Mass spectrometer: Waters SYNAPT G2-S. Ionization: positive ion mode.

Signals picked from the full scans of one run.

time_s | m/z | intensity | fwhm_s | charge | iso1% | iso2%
1453 | 240.229 | 5.3e2 | 13 | - | - | -
1454 | 335.338 | 5.6e2 | 11 | - | - | -
1455 | 361.067 | 3.1e2 | 19 | - | - | -
1455 | 577.360 | 2.9e2 | 16 | - | - | -
1456 | 407.180 | 4.1e2 | 18 | - | - | -
1456 | 503.103 | 3.8e2 | 10 | - | - | -
1456 | 763.196 | 3.4e2 | 11 | 1 | 76 | -
1457 | 346.128 | 4.2e2 | 34 | - | - | -
1457 | 418.239 | 4.1e2 | 8 | - | - | -
1457 | 836.210 | 4.1e2 | 16 | - | - | -
1457 | 373.180 | 2.8e2 | 24 | - | - | -
1459 | 360.081 | 3.7e2 | 22 | - | - | -
1459 | 336.148 | 3.3e2 | 61 | - | - | -
1460 | 306.303 | 4.6e2 | 7 | - | - | -
1460 | 403.407 | 2.9e2 | 28 | - | - | -
1460 | 614.474 | 2.9e2 | 17 | - | - | -
1460 | 472.437 | 2.9e2 | 8 | - | - | -
1461 | 615.394 | 3.7e2 | 29 | - | - | -
1461 | 687.554 | 3.3e2 | 35 | - | - | -
1461 | 639.270 | 3.2e2 | 35 | - | - | -
1462 | 242.280 | 3.6e2 | 7 | - | - | -
1462 | 504.099 | 3.0e2 | 23 | - | - | -
1462 | 332.350 | 2.9e2 | 14 | - | - | -
1462 | 404.091 | 2.8e2 | 33 | - | - | -
1463 | 837.223 | 5.5e2 | 13 | - | - | -
1463 | 208.094 | 3.2e2 | 35 | - | - | -
1463 | 615.169 | 3.0e2 | 27 | - | - | -
1464 | 363.367 | 5.7e2 | 9 | - | - | -
1464 | 261.073 | 3.9e2 | 21 | - | - | -
1464 | 816.627 | 2.9e2 | 4 | - | - | -
1465 | 691.588 | 5.6e2 | 33 | - | - | -
1465 | 403.092 | 3.7e2 | 18 | - | - | -
1465 | 416.031 | 3.4e2 | 20 | - | - | -
1465 | 313.154 | 2.8e2 | 13 | - | - | -
1466 | 275.102 | 6.3e2 | 16 | - | - | -
1466 | 266.113 | 2.8e2 | 14 | - | - | -
1467 | 529.510 | 4.1e2 | 38 | - | - | -
1467 | 394.435 | 3.9e2 | 32 | - | - | -
1467 | 531.526 | 2.9e2 | 22 | - | - | -
1469 | 474.464 | 4.4e2 | 11 | - | - | -
